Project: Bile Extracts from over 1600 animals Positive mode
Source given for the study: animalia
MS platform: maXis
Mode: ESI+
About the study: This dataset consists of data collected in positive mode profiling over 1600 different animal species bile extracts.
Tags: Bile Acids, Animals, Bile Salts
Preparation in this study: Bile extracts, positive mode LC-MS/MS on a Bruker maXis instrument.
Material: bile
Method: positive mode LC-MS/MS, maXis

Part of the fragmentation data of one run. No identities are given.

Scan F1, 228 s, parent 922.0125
150.141	32
209.113	33
215.149	43
466.180	41
524.228	33
574.241	51
580.292	38
593.276	32
767.305	38
922.011	999

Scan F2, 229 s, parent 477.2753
126.027	57
175.153	51
199.150	69
208.065	60
217.162	141
342.169	38
352.263	438
353.265	100
379.270	54
477.276	999

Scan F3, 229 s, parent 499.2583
126.025	86
136.114	79
148.007	781
159.115	81
275.105	75
352.264	201
374.243	90
379.273	139
460.255	87
499.265	999

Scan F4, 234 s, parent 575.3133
126.027	17
217.155	11
234.144	12
353.250	17
450.300	254
451.301	54
452.318	17
573.295	11
575.312	999

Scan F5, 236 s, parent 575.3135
126.027	25
233.146	24
353.246	60
448.328	29
449.314	41
450.298	358
451.210	30
451.301	90
452.304	25
575.313	999

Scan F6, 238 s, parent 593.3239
432.295	51
449.321	25
450.303	146
451.302	41
467.330	50
468.311	321
469.313	84
575.318	130
576.317	61
593.326	999

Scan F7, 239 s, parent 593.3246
432.288	72
450.298	190
451.283	42
467.324	67
468.312	396
469.318	123
470.320	33
575.318	138
576.321	40
593.325	999

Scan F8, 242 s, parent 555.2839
148.007	352
150.010	92
390.267	127
408.291	257
411.242	161
518.245	118
536.259	98
537.277	242
552.225	142
555.282	999

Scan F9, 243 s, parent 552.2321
148.005	999
335.230	234
408.285	356
411.248	311
518.220	259
536.242	218
536.280	195
537.267	390
549.332	196
552.237	357

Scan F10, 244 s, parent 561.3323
418.303	66
435.335	113
436.227	45
436.321	614
437.324	209
438.323	36
543.325	88
544.328	29
558.251	44
561.334	999

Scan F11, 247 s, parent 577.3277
126.028	14
217.161	30
235.163	12
451.336	16
452.315	248
453.319	80
531.316	17
538.252	13
575.315	14
577.331	999

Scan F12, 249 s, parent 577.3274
199.151	34
208.063	35
209.137	24
217.161	26
451.322	25
452.268	68
452.313	331
453.322	95
575.340	25
577.331	999

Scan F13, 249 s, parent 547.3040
404.293	225
405.295	68
421.320	138
422.304	999
423.306	283
424.314	42
529.309	154
530.315	55

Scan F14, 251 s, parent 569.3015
148.009	234
404.264	131
404.296	180
422.302	377
423.305	163
491.353	136
551.288	376
552.230	107
552.304	120
569.295	999

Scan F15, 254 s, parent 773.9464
337.252	184
462.266	999
463.269	295
464.268	89
480.277	464
481.280	135
482.281	45
498.287	276
499.291	91
516.299	97

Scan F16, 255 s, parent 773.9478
337.253	182
338.255	49
462.266	999
463.269	304
464.268	90
480.276	495
481.281	151
498.287	284
499.291	87
516.299	96

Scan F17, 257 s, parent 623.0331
393.971	233
413.977	127
415.971	147
455.988	205
475.992	212
477.989	424
540.006	999
541.007	99
558.019	349
623.032	986

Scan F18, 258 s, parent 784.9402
337.253	219
462.266	899
463.271	231
464.270	91
480.276	450
481.281	121
498.284	186
520.269	253
538.282	999
539.281	269

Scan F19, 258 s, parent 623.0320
351.963	104
393.971	250
413.975	155
415.973	157
455.990	197
475.991	236
477.989	447
540.006	999
558.017	326
623.031	936

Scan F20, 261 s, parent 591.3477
148.000	126
450.308	168
465.355	116
466.270	86
466.337	232
467.335	85
512.357	472
513.389	187
572.265	104
591.349	999

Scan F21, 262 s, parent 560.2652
133.100	70
147.122	70
149.132	56
161.136	67
163.149	53
209.133	57
255.215	54
436.312	106
524.243	61
560.261	999

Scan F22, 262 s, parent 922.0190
208.066	57
362.052	52
462.258	120
508.234	51
520.243	76
520.280	86
538.272	54
554.250	51
560.257	82
922.017	999

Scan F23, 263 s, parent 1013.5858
337.249	202
462.165	90
462.265	999
463.266	222
464.275	82
480.276	669
481.280	212
498.284	342
499.288	104
520.271	329

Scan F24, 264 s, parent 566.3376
253.196	227
281.224	79
379.298	135
397.311	434
398.313	125
415.319	999
416.325	288
433.327	350
434.337	103
451.339	76

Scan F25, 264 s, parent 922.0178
415.326	126
416.326	83
469.360	60
473.320	120
474.340	59
491.328	150
587.252	61
587.268	77
594.280	60
922.017	999

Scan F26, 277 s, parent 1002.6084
464.281	999
465.285	320
466.282	94
482.291	136
483.295	44

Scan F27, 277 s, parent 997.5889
464.281	999
465.285	258
466.284	55
482.292	155

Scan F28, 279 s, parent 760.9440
464.282	999
465.286	282
466.283	77
482.297	134
486.263	217
487.267	80
504.271	252
505.277	87
522.283	577
523.289	150

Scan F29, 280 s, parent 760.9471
464.280	999
465.286	301
482.294	142
486.264	267
487.265	94
504.275	239
505.278	87
522.284	601
523.286	181
524.292	76

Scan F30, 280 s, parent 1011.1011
464.281	999
465.285	246
482.291	430
483.295	110
500.301	162
501.308	84
522.283	836
523.289	268
524.292	82
999.603	110

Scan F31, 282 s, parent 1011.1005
464.280	999
465.280	251
466.279	78
482.288	458
483.302	148
500.304	143
520.273	100
522.285	750
523.288	251
999.601	101

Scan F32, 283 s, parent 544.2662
136.070	29
145.104	28
206.199	27
422.334	75
502.233	27
524.248	35
526.252	60
541.249	45
542.255	89
544.271	999

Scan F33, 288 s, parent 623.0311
331.954	132
393.971	230
413.976	148
415.973	140
455.987	215
475.992	218
477.989	382
540.006	999
558.017	301
623.034	945

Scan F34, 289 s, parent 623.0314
331.954	111
393.973	234
413.978	154
415.975	164
455.987	195
475.992	209
477.990	382
540.007	999
558.016	327
623.032	923

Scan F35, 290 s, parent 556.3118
457.326	175
458.332	57
475.338	999
476.340	370
477.343	68
502.301	72
534.213	76

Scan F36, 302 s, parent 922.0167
399.299	77
399.333	67
413.270	53
465.280	105
473.320	76
475.335	63
489.318	84
600.290	142
616.324	60
922.016	999

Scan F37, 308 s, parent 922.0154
316.134	54
385.235	64
404.326	54
471.331	93
479.330	54
480.269	52
541.191	54
622.029	50
789.987	83
922.014	999

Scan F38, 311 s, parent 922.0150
210.162	52
405.245	50
479.270	52
526.265	52
546.314	52
559.258	50
573.286	57
582.283	69
664.254	50
922.011	999

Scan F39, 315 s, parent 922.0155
215.112	47
237.096	69
407.263	58
478.248	51
500.229	84
518.160	75
522.226	59
711.431	52
918.523	53
922.021	999

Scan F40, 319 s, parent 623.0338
393.969	223
413.977	173
415.970	144
455.990	171
475.995	218
477.992	385
540.006	999
541.006	117
558.020	302
623.032	809

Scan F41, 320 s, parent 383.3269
282.240	97
291.277	127
305.295	392
306.301	177
319.309	132
335.300	165
347.294	248
365.319	711
366.321	152
383.323	999

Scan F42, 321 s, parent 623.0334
393.969	224
413.975	129
415.968	160
455.988	178
475.992	205
477.989	366
540.008	999
541.008	146
558.015	351
623.032	938

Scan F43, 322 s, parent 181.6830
95.069	414
107.067	324
108.071	206
109.083	999
121.080	561
122.088	484
123.093	127
135.096	275
138.106	183
177.144	129

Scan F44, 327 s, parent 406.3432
95.068	167
268.290	91
333.322	999
334.330	248
345.316	71
360.334	700
361.306	88
361.340	150
362.348	358
406.341	802

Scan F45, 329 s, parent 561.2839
142.941	999
148.007	438
201.169	169
215.185	95
381.315	111
441.330	92
506.322	244
526.295	121
528.313	381
561.280	901

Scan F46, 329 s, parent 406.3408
95.065	140
161.125	104
333.324	999
334.329	269
360.331	497
361.341	226
362.316	151
362.355	436
363.359	106
406.340	729

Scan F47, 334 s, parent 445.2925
108.003	49
136.066	207
158.134	55
171.115	53
201.159	57
288.161	53
370.283	53
443.271	76
443.344	74
445.287	999

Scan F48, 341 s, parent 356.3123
95.095	91
114.061	999
115.064	84
121.107	75
123.119	80
308.291	104
320.289	83
321.260	148
321.283	176
338.321	84

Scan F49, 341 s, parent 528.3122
104.108	67
126.026	68
140.072	59
148.009	999
161.138	82
184.084	80
241.169	64
338.165	68
397.338	77
528.310	201

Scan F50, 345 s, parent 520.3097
104.113	313
109.107	203
159.119	201
161.133	188
184.076	999
211.147	190
360.274	281
395.296	387
396.305	193
520.317	187

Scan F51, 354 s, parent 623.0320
393.965	204
413.977	136
415.972	155
455.989	224
475.992	251
477.989	413
540.007	939
541.000	124
558.018	369
623.034	999

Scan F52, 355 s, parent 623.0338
331.954	128
393.970	230
413.977	127
415.970	132
455.989	210
475.993	258
477.990	472
540.006	945
558.015	318
623.033	999

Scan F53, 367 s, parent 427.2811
95.096	33
97.074	32
111.082	37
144.073	53
144.103	36
149.095	33
171.111	35
187.149	32
319.271	33
427.280	999

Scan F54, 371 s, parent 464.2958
109.106	216
135.121	177
147.122	173
189.166	155
201.163	200
208.063	168
215.182	224
292.299	999
293.305	201
310.306	255

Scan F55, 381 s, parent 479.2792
104.112	162
105.079	87
161.136	170
175.112	130
184.074	277
189.168	94
245.222	174
341.300	166
381.309	999
382.320	234

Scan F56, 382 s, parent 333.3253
102.098	18
110.095	18
135.098	44
173.096	17
187.154	19
266.282	18
279.037	17
331.295	33
331.321	24
333.326	999

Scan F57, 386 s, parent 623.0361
331.956	158
393.970	284
413.976	149
415.977	201
455.987	232
475.993	267
477.988	436
540.006	999
558.018	390
623.032	975

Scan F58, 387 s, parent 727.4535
121.109	29
126.038	26
184.069	63
249.124	33
306.290	27
319.228	172
323.253	28
353.273	28
429.297	42
727.459	999

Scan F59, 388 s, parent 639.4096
156.082	23
166.105	22
184.075	47
313.269	25
350.372	21
371.282	20
451.255	22
489.293	24
637.400	22
639.406	999

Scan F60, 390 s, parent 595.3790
105.119	35
142.944	33
171.072	49
177.120	31
184.072	42
215.090	37
471.276	29
529.187	30
593.539	28
595.379	999

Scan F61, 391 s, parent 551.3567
104.112	110
184.075	999
551.358	387

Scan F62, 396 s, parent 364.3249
126.069	62
139.072	76
293.291	34
294.313	44
317.283	25
336.339	57
346.307	123
347.319	27
362.359	82
364.327	999

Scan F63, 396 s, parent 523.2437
100.118	59
104.112	132
142.915	111
142.943	999
184.074	394
198.983	81
226.255	70
307.297	69
341.313	114
521.428	70

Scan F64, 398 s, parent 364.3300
126.072	80
139.075	113
293.308	39
294.315	60
336.339	44
346.306	77
347.307	46
362.321	36
362.356	62
364.329	999

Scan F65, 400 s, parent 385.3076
107.091	694
133.103	455
147.121	834
149.136	438
161.137	544
187.152	411
189.166	500
201.167	999
215.182	824
385.304	586

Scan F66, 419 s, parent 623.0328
331.951	117
393.969	180
413.975	150
415.973	169
455.984	176
475.992	279
477.988	413
540.003	999
558.019	296
623.030	784

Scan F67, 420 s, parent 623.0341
331.954	175
393.973	203
413.974	158
415.975	196
455.989	195
475.992	348
477.986	443
540.007	999
558.021	377
623.031	863

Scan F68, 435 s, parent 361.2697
150.065	84
179.033	79
185.982	72
187.161	79
337.199	180
359.270	175
359.358	77
361.268	999

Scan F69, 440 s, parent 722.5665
360.285	999
361.291	236
385.270	206
386.276	54

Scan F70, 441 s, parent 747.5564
184.075	817
360.287	337
361.295	95
384.284	240
385.269	999
386.269	284
387.262	43
409.273	91

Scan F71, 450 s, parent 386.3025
126.013	28
187.141	26
200.148	33
215.193	33
241.017	33
368.236	27
370.349	37
386.301	999

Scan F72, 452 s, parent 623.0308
393.970	263
413.966	159
415.965	161
455.990	221
475.995	210
477.989	532
540.003	999
540.993	125
558.015	423
623.035	997

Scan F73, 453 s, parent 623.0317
393.970	197
413.974	115
455.980	164
457.979	115
475.995	202
477.989	377
540.005	983
541.013	117
558.020	271
623.032	999

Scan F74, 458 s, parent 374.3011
119.093	40
131.090	33
133.103	43
145.109	32
176.153	45
183.109	33
215.182	72
286.992	37
327.230	57
374.300	999

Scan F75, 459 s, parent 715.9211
126.061	175
138.060	145
144.071	167
184.076	854
186.079	510
204.089	999
264.269	562
381.297	147
520.505	221
521.508	117

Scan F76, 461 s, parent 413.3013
95.093	58
137.060	56
169.099	68
172.963	60
185.132	53
222.126	58
241.263	65
264.252	73
372.295	118
413.298	999

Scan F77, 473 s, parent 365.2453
109.107	563
145.101	999
149.027	458
159.121	700
163.151	386
175.151	389
184.885	426
187.150	489
348.320	566
349.301	579

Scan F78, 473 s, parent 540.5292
256.265	999
257.268	150
283.263	317
284.264	154
284.294	334
311.291	798
312.292	170
492.476	132
522.491	127
540.530	612

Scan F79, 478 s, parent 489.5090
457.372	36
486.497	77
487.361	34
487.488	158
489.505	999

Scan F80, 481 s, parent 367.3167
100.081	427
119.083	401
143.094	440
145.097	542
180.144	431
321.339	606
348.328	999
349.286	546
349.331	781
350.325	427

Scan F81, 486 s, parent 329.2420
108.079	44
144.085	75
145.083	96
187.154	48
226.174	44
326.211	44
326.287	364
327.207	50
327.283	999
327.359	93

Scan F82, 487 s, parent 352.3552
156.138	262
170.120	123
170.156	280
184.169	327
198.194	166
212.201	111
240.233	109
254.241	86
282.278	146
352.353	999

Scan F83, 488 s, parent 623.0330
393.975	267
413.975	150
415.968	187
455.988	235
475.997	229
477.986	390
540.008	999
540.994	137
558.007	311
623.028	873

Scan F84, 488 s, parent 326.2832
102.101	22
143.078	31
144.075	47
213.154	22
243.997	21
256.265	66
257.252	27
270.281	30
272.268	21
326.283	999

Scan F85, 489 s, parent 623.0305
351.960	158
393.967	279
413.981	160
455.983	194
475.992	230
477.989	365
540.005	999
541.011	169
558.017	361
623.029	730

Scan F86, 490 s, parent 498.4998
158.962	68
162.048	30
163.116	26
226.253	53
226.957	40
227.260	66
255.294	32
256.284	27
496.485	32
498.498	999

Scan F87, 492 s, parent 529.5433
97.084	29
135.112	33
200.952	48
215.151	29
249.146	36
325.208	31
514.460	37
526.534	104
527.520	104
529.544	999

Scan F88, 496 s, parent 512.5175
256.266	6
283.261	6
512.515	999

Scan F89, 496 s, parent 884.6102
134.999	32
158.958	21
184.076	62
495.294	31
496.306	29
722.443	28
722.505	61
722.551	111
723.529	46
884.607	999

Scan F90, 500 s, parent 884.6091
184.076	13
200.958	17
226.957	13
242.940	13
722.555	34
723.552	21
723.583	20
819.572	28
820.579	16
884.607	999

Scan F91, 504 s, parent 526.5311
216.899	13
243.113	15
459.458	13
472.489	13
506.397	18
509.377	20
523.424	22
524.377	14
524.525	43
526.534	999

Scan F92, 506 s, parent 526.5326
158.973	5
174.124	8
184.890	10
362.305	5
523.410	20
524.405	19
524.488	13
524.521	27
526.532	999

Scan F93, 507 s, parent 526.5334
184.893	8
523.420	18
524.333	5
524.411	13
524.448	7
524.502	13
524.527	16
526.532	999

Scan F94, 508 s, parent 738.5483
184.076	33
484.321	16
558.481	37
576.497	17
577.506	13
682.492	16
735.483	10
735.523	9
736.518	10
738.547	999

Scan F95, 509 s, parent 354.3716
284.292	475
285.293	95
286.294	20
354.368	999

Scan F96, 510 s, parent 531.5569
135.003	11
158.968	7
200.951	11
527.549	7
528.450	12
528.534	70
529.419	12
529.473	10
529.539	86
531.557	999

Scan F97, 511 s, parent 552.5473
184.896	23
238.256	24
278.227	20
433.313	20
532.373	22
549.253	20
550.509	21
550.599	34
550.632	33
552.549	999

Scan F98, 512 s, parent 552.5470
203.151	20
216.920	23
264.267	24
312.300	29
486.499	36
532.542	26
534.527	20
550.521	36
550.631	40
552.549	999

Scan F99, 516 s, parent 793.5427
146.985	192
184.076	158
542.488	914
543.496	344
666.479	999
667.486	418
668.490	101
722.553	91
725.553	640
726.552	370

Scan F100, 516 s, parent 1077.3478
666.482	168
667.488	70
725.555	999
726.555	462
727.565	115

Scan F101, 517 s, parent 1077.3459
666.481	159
667.483	48
725.554	999
726.558	449
727.561	98

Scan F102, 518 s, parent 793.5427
146.979	144
184.073	147
542.487	992
543.491	280
666.482	999
667.487	437
722.554	165
723.553	104
725.555	757
726.562	342

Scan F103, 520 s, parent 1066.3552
184.075	999
185.078	60
666.482	76
703.574	350
704.575	142
705.581	46
725.555	498
726.559	225
727.565	54

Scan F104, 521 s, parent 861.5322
146.986	154
542.394	93
542.490	899
543.492	312
666.481	961
667.482	391
725.455	102
725.554	999
726.559	433
727.570	112

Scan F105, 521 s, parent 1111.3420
184.076	105
666.485	129
667.493	55
725.555	999
726.559	471
727.552	86

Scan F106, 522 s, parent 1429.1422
666.485	63
725.558	999
726.561	465
727.566	120
1429.146	168

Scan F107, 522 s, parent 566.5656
264.274	25
282.277	29
283.266	13
284.296	9
298.284	18
311.295	11
312.333	9
564.468	9
564.545	40
566.566	999

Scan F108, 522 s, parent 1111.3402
184.075	71
666.479	137
667.472	53
725.556	999
726.560	484
727.563	134

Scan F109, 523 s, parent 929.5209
542.487	294
543.491	102
666.480	624
667.481	238
668.490	91
722.567	44
725.385	43
725.558	999
726.566	448
727.563	126

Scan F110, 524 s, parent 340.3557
102.098	58
107.091	13
172.178	16
184.077	121
186.187	21
256.271	16
264.268	64
265.262	16
270.272	12
340.357	999

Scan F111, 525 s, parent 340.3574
97.110	34
102.099	46
116.112	61
135.119	52
149.137	49
167.141	36
172.167	33
184.076	275
264.266	310
340.356	999

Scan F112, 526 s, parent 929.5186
146.985	60
542.491	368
543.493	112
666.484	668
667.483	211
725.398	49
725.558	999
726.420	47
726.563	449
727.564	99

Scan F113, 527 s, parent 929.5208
146.987	81
542.490	306
543.490	105
666.482	650
667.480	247
725.419	64
725.557	999
726.471	79
726.558	502
727.568	150

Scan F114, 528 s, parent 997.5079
542.488	217
543.491	147
666.336	56
666.478	444
667.490	235
725.421	76
725.557	999
726.462	68
726.562	472
727.549	108

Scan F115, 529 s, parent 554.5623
247.241	15
264.276	13
284.302	11
497.241	22
497.284	36
498.228	13
498.285	21
552.441	11
552.554	75
554.565	999

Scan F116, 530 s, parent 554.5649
132.821	9
184.065	14
267.301	10
313.176	18
497.286	18
500.529	14
551.637	10
552.432	20
552.539	62
554.562	999

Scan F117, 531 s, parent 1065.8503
184.076	999
185.078	59
666.483	112
703.575	287
704.575	161
725.556	825
726.466	57
726.559	374
727.544	63
793.543	91

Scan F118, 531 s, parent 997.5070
666.483	230
667.480	56
725.555	999
726.564	473
727.562	143
793.547	59
